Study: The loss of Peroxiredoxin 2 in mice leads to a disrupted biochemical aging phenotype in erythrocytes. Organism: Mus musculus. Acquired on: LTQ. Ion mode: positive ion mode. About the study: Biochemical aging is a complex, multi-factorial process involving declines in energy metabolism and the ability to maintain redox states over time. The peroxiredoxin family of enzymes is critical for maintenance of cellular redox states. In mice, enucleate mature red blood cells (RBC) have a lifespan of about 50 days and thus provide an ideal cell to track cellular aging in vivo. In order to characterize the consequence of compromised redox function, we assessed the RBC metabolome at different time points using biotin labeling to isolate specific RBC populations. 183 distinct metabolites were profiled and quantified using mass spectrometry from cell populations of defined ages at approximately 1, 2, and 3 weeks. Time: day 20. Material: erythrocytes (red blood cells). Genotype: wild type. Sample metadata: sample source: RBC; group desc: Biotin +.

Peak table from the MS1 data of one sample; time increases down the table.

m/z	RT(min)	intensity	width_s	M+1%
411.1	0.28	1.2e4	7	-
411.6	0.33	1.5e4	4	-
410.5	0.33	9.8e3	12	-
805.1	0.35	1.0e4	9	-
412.0	0.37	1.2e4	3	-
411.8	0.42	1.2e4	5	-
410.5	0.45	1.0e4	2	-
411.1	0.46	1.6e4	9	-
119.0	0.54	8.4e4	4	-
164.9	0.54	5.4e4	4	-
149.0	0.54	4.0e4	4	-
234.1	0.54	3.9e4	4	-
120.2	0.54	2.3e4	4	-
179.0	0.54	2.0e4	5	-
412.0	0.54	1.0e4	3	-
138.9	0.54	5.2e4	4	-
166.1	0.54	4.2e4	4	-
134.1	0.54	1.5e4	4	-
394.5	0.56	7.0e4	5	-
150.2	0.56	3.9e4	4	-
164.1	0.56	2.8e4	4	-
163.0	0.56	2.3e4	4	-
194.2	0.56	1.3e4	4	-
136.3	0.57	2.9e4	6	-
138.1	0.57	2.7e4	4	-
235.1	0.57	1.4e4	4	-
146.3	0.57	6.7e4	5	-
173.1	0.59	4.1e4	11	-
298.2	0.59	1.8e4	6	-
239.1	0.59	1.7e4	4	-
356.9	0.59	1.4e4	2	-
289.0	0.59	1.4e4	2	23
508.8	0.59	1.3e4	2	-
305.0	0.59	1.2e4	2	-
440.8	0.59	1.1e4	2	-
255.1	0.59	1.8e4	6	-
188.1	0.59	1.6e4	3	-
372.9	0.59	1.5e4	2	-
446.8	0.60	7.6e4	4	-
514.7	0.60	5.4e4	4	-
430.8	0.60	2.1e4	4	-
141.2	0.60	1.6e4	9	-
752.5	0.61	2.0e4	4	-
344.1	0.61	1.7e4	4	-
526.9	0.61	1.4e4	2	-
666.6	0.62	5.7e4	4	16
464.8	0.62	2.8e4	4	-
479.8	0.62	2.6e4	4	-
566.7	0.62	2.0e4	3	-
722.7	0.62	1.3e4	4	-
802.5	0.62	3.1e4	3	-
809.7	0.62	2.0e4	2	-
813.8	0.62	1.7e4	4	-
764.5	0.62	1.6e4	3	-
786.5	0.62	1.5e4	3	-
674.7	0.62	1.4e4	3	-
968.6	0.62	1.2e4	2	-
632.6	0.63	7.4e4	2	34
260.9	0.63	6.5e4	4	-
866.4	0.63	5.8e4	3	50
818.5	0.63	4.3e4	3	40
882.3	0.63	4.1e4	2	-
852.5	0.63	3.4e4	3	26
362.8	0.63	3.3e4	4	-
868.5	0.63	3.2e4	2	-
697.8	0.63	2.8e4	3	-
884.4	0.63	2.7e4	2	-
870.5	0.63	2.4e4	2	-
665.9	0.63	2.4e4	4	-
718.6	0.63	2.3e4	3	-
724.8	0.63	2.0e4	3	-
876.6	0.63	1.8e4	3	76
859.7	0.63	1.8e4	3	68
830.2	0.63	1.5e4	3	-
554.8	0.63	1.4e4	4	-
854.5	0.63	1.3e4	2	-
850.5	0.64	8.8e4	3	34
598.6	0.64	8.6e4	4	-
290.8	0.64	8.6e4	3	-
798.4	0.64	8.0e4	2	32
662.6	0.64	7.7e4	2	30
442.7	0.64	7.4e4	3	-
750.6	0.64	7.2e4	3	21
512.6	0.64	7.1e4	2	24
732.5	0.64	6.8e4	2	34
564.7	0.64	6.7e4	3	16
730.4	0.64	6.7e4	3	35
580.5	0.64	6.5e4	2	23
800.5	0.64	6.4e4	2	22
168.2	0.64	6.4e4	3	-
648.4	0.64	6.1e4	3	63
734.6	0.64	5.8e4	4	21
700.6	0.64	5.2e4	3	-
594.6	0.64	5.1e4	2	17
716.6	0.64	5.1e4	3	33
360.8	0.64	5.0e4	3	-
177.1	0.64	5.0e4	5	-
784.6	0.64	4.8e4	3	20
582.6	0.64	4.6e4	4	-
433.2	0.64	4.4e4	5	-
816.5	0.64	4.4e4	2	-
748.4	0.64	4.3e4	2	-
622.6	0.64	4.1e4	3	44
596.5	0.64	3.8e4	2	-
526.5	0.64	3.6e4	2	21
749.6	0.64	3.6e4	2	-
374.7	0.64	3.5e4	3	-
639.5	0.64	3.5e4	3	35
814.4	0.64	3.4e4	2	50
155.0	0.64	3.2e4	7	-
768.6	0.64	3.2e4	2	-
934.5	0.64	3.2e4	2	-
886.5	0.64	3.2e4	3	-
833.5	0.64	2.8e4	3	-
741.7	0.64	2.7e4	2	29
900.5	0.64	2.6e4	2	60
528.7	0.64	2.6e4	2	-
678.4	0.64	2.5e4	3	-
672.6	0.64	2.4e4	2	62
918.4	0.64	2.4e4	4	-
606.2	0.64	2.3e4	2	37
600.7	0.64	2.3e4	4	-
638.5	0.64	2.2e4	2	-
444.7	0.64	2.2e4	2	-
774.5	0.64	2.1e4	2	-
775.6	0.64	2.1e4	3	-
792.7	0.64	2.1e4	2	76
707.7	0.64	2.1e4	2	65
572.5	0.64	1.8e4	2	52
950.4	0.64	1.8e4	2	-
658.4	0.64	1.6e4	3	-
667.5	0.64	1.6e4	2	-
898.4	0.64	1.4e4	2	-
606.8	0.64	1.3e4	4	-
659.8	0.64	1.3e4	2	-
542.6	0.64	1.2e4	2	-
588.9	0.64	1.2e4	5	-
722.3	0.64	1.2e4	2	-
704.7	0.64	1.1e4	2	-
773.6	0.64	1.0e4	3	-
417.3	0.64	8.6e4	5	29
294.9	0.64	7.2e4	5	11
480.7	0.64	6.7e4	4	10
211.1	0.64	4.6e4	6	-
650.6	0.64	3.7e4	4	42
681.8	0.64	3.6e4	2	-
757.4	0.64	3.6e4	2	35
746.5	0.64	3.5e4	4	-
656.7	0.64	3.1e4	2	65
654.5	0.64	2.8e4	3	-
612.4	0.64	2.7e4	2	-
498.8	0.64	2.7e4	2	-
605.2	0.64	2.7e4	2	-
843.6	0.64	2.6e4	1	-
668.5	0.64	2.4e4	3	-
824.4	0.64	2.3e4	3	-
892.7	0.64	2.3e4	3	-
826.5	0.64	1.9e4	4	-
840.8	0.64	1.8e4	2	-
229.1	0.64	1.8e4	2	-
570.5	0.64	1.7e4	3	-
522.7	0.64	1.7e4	2	-
604.3	0.64	1.6e4	2	-
790.5	0.64	1.6e4	3	-
807.6	0.64	1.5e4	2	-
689.7	0.64	1.5e4	2	-
588.4	0.64	1.5e4	3	-
448.7	0.64	1.3e4	3	-
810.5	0.64	1.3e4	3	-
620.4	0.64	1.2e4	3	-
592.6	0.64	1.2e4	5	-
875.4	0.64	1.2e4	3	-
778.4	0.64	1.2e4	2	-
759.9	0.64	1.1e4	3	-
702.5	0.64	1.0e4	4	-
589.4	0.64	1.0e4	2	-
213.1	0.65	5.1e4	1	-
197.1	0.65	5.1e4	1	-
156.1	0.65	4.4e4	1	-
552.6	0.65	2.6e4	2	-
484.6	0.65	2.6e4	1	-
432.6	0.65	2.4e4	1	-
536.7	0.65	2.4e4	1	48
316.9	0.65	2.3e4	3	-
265.1	0.65	2.2e4	1	-
161.1	0.65	2.1e4	1	-
385.7	0.65	1.6e4	2	-
380.8	0.65	1.5e4	5	-
249.1	0.65	1.5e4	3	-
568.7	0.65	1.4e4	1	-
380.0	0.65	1.2e4	3	-
690.7	0.65	1.2e4	4	-
320.0	0.65	1.2e4	2	-
637.0	0.65	1.2e4	2	-
608.7	0.65	1.1e4	2	-
626.1	0.65	1.1e4	3	-
401.9	0.65	1.1e4	2	-
280.3	0.65	1.1e4	2	-
538.7	0.65	1.0e4	3	-
399.1	0.66	6.1e4	1	-
143.0	0.66	5.6e4	2	-
128.2	0.66	4.7e4	2	-
166.0	0.66	2.8e4	1	-
144.1	0.66	2.7e4	1	-
254.1	0.66	2.5e4	1	-
272.0	0.66	2.4e4	1	-
257.0	0.66	2.1e4	2	-
304.9	0.66	2.0e4	3	-
429.8	0.66	1.9e4	2	-
112.2	0.66	1.6e4	2	-
113.1	0.66	1.6e4	2	-
273.1	0.66	1.6e4	3	-
402.8	0.66	1.3e4	2	-
289.1	0.66	1.2e4	4	-
292.1	0.66	1.2e4	2	-
178.2	0.66	1.1e4	3	-
133.1	0.66	8.0e4	3	-
134.1	0.66	7.5e4	2	-
121.1	0.66	6.4e4	2	-
292.9	0.66	4.8e4	2	-
283.2	0.66	2.0e4	6	-
215.2	0.66	1.8e4	2	-
142.2	0.66	1.2e4	3	-
253.2	0.66	1.2e4	3	-
336.9	0.66	1.1e4	2	-
391.8	0.66	1.1e4	4	-
315.1	0.66	1.1e4	2	-
329.9	0.66	1.0e4	2	-
126.1	0.67	6.4e4	2	-
131.0	0.67	5.9e4	4	-
309.1	0.67	4.0e4	2	-
228.1	0.67	3.9e4	2	-
312.9	0.67	3.8e4	3	-
307.0	0.67	3.5e4	2	-
308.0	0.67	3.1e4	3	-
323.5	0.67	2.9e4	2	-
184.2	0.67	2.2e4	2	-
224.0	0.67	1.9e4	2	-
263.1	0.67	1.8e4	2	-
306.1	0.67	1.7e4	2	-
313.9	0.67	1.7e4	2	-
212.2	0.67	1.6e4	6	-
333.6	0.67	1.4e4	2	-
302.8	0.67	1.3e4	2	-
299.2	0.67	1.3e4	3	-
540.8	0.67	1.1e4	5	-
268.1	0.68	7.1e4	3	28
117.0	0.68	7.1e4	3	-
99.2	0.68	6.6e4	4	-
132.1	0.68	4.8e4	2	-
412.7	0.68	4.7e4	2	16
225.1	0.68	4.6e4	2	-
383.8	0.68	3.7e4	2	-
284.3	0.68	2.9e4	4	-
307.8	0.68	1.9e4	3	-
162.2	0.68	7.3e4	2	-
355.3	0.68	5.9e4	4	-
373.3	0.68	5.9e4	3	-
130.3	0.68	2.2e4	7	-
447.9	0.68	1.7e4	4	-
334.7	0.68	1.2e4	2	-
349.9	0.68	1.1e4	2	-
470.9	0.68	1.1e4	4	-
193.2	0.69	5.6e4	2	13
248.1	0.69	5.1e4	2	-
219.1	0.69	4.9e4	2	-
355.0	0.69	4.6e4	3	-
200.3	0.69	2.4e4	3	-
370.8	0.69	2.1e4	3	-
154.1	0.69	2.0e4	2	-
267.4	0.69	1.7e4	2	-
360.0	0.69	1.4e4	3	-
201.2	0.70	8.7e4	3	-
471.8	0.70	3.6e4	3	-
251.1	0.70	1.6e4	9	-
114.2	0.70	4.0e4	5	-
159.1	0.71	3.5e4	3	-
345.9	0.71	2.6e4	2	-
252.2	0.71	1.6e4	2	-
113.1	0.71	1.4e4	7	-
146.2	0.72	4.7e4	2	-
138.1	0.73	6.8e4	2	-
323.1	0.74	3.7e4	2	-
454.9	0.74	3.6e4	2	20
379.2	0.74	2.5e4	3	18
272.1	0.74	1.7e4	3	-
299.1	0.74	1.1e4	5	-
454.1	0.75	1.3e4	4	-
310.1	0.75	1.2e4	5	-
302.9	0.75	1.1e4	3	-
162.1	0.76	8.0e4	2	-
371.1	0.76	1.4e4	11	-
509.9	0.77	1.3e4	3	41
244.2	0.77	1.3e4	2	-
369.3	0.78	3.6e4	8	39
247.1	0.79	1.2e4	7	-
344.8	0.79	1.1e4	2	-
144.1	0.79	2.8e4	3	-
252.1	0.79	1.2e4	3	-
268.1	0.79	1.1e4	3	-
394.4	0.81	4.9e4	7	-
246.1	0.82	4.7e4	4	-
346.0	0.82	2.2e4	4	22
222.2	0.82	1.0e4	4	-
175.1	0.83	3.0e4	4	-
245.1	0.83	9.8e3	11	-
335.1	0.84	7.5e4	2	-
269.1	0.85	2.9e4	3	27
292.0	0.85	1.3e4	3	-
309.0	0.85	1.1e4	4	-
293.2	0.85	1.3e4	10	-
176.1	0.85	1.1e4	4	-
271.1	0.85	1.0e4	10	-
336.1	0.88	2.1e4	5	-
578.0	0.89	1.3e4	2	16
278.1	0.90	4.3e4	3	-
249.2	0.93	5.0e4	3	17
487.2	0.95	1.1e4	2	18
174.1	0.96	1.2e4	15	-
146.1	0.98	2.0e4	2	-
162.1	0.99	5.2e4	2	-
224.1	0.99	1.7e4	4	-
240.2	0.99	1.1e4	3	-
219.1	1.00	7.9e4	3	14
484.3	1.00	2.6e4	4	29
411.4	1.00	1.6e4	7	-
218.1	1.00	1.5e4	4	-
410.6	1.00	1.0e4	3	-
133.1	1.01	4.0e4	3	-
256.2	1.01	1.1e4	4	-
526.9	1.01	2.3e4	9	24
130.1	1.03	7.3e4	2	-
394.4	1.04	6.9e4	9	-
409.1	1.05	2.8e4	2	-
196.0	1.05	1.8e4	15	-
410.2	1.05	1.4e4	4	-
206.1	1.06	1.3e4	3	-
487.1	1.07	1.1e4	2	-
535.2	1.08	1.1e4	3	-
563.8	1.09	6.1e4	2	51
338.1	1.09	4.7e4	2	-
428.0	1.09	3.7e4	10	-
320.4	1.09	1.0e4	2	-
230.0	1.09	4.5e4	2	-
192.1	1.09	2.2e4	4	-
356.9	1.09	2.0e4	2	-
276.0	1.09	1.7e4	2	-
208.0	1.09	1.4e4	4	-
694.8	1.10	3.3e4	1	26
158.2	1.10	1.7e4	2	-
221.1	1.10	1.3e4	2	-
229.2	1.10	1.2e4	4	-
279.9	1.11	3.5e4	3	20
279.3	1.11	3.2e4	4	-
221.9	1.11	2.5e4	2	-
247.1	1.11	2.1e4	1	-
108.2	1.11	1.2e4	3	-
235.9	1.11	1.5e4	2	-
212.2	1.11	1.4e4	1	-
253.0	1.11	1.3e4	4	-
321.8	1.12	2.7e4	2	-
253.9	1.12	1.5e4	2	-
359.2	1.12	1.4e4	2	-
303.2	1.13	4.5e4	2	-
242.7	1.13	2.9e4	2	18
175.1	1.13	2.5e4	3	-
241.0	1.13	1.4e4	2	-
579.7	1.13	1.2e4	1	-
300.8	1.13	1.0e4	3	-
106.2	1.13	1.0e4	5	-
212.8	1.14	6.7e4	2	-
302.1	1.14	2.0e4	2	-
411.4	1.14	1.9e4	2	-
484.4	1.14	1.3e4	6	-
542.8	1.14	1.3e4	2	-
365.2	1.14	1.2e4	3	-
408.7	1.14	1.2e4	4	-
684.3	1.14	1.0e4	2	-
191.1	1.14	1.5e4	4	-
142.2	1.14	1.2e4	3	-
229.2	1.15	2.1e4	2	-
290.2	1.15	2.0e4	4	-
330.0	1.15	1.8e4	8	-
190.2	1.15	1.3e4	2	-
283.3	1.15	1.1e4	1	-
921.2	1.16	8.6e4	2	-
923.7	1.16	7.6e4	1	-
113.2	1.16	2.3e4	3	-
668.1	1.16	1.7e4	1	-
392.9	1.16	1.4e4	4	-
251.1	1.17	4.3e4	2	-
443.7	1.17	8.5e4	2	-
394.4	1.17	6.4e4	5	-
655.9	1.17	3.4e4	2	33
292.2	1.17	3.1e4	2	27
354.1	1.17	2.0e4	1	13
112.1	1.17	1.0e4	5	-
273.1	1.18	2.0e4	5	27
289.1	1.18	1.7e4	3	-
231.1	1.18	1.6e4	6	-
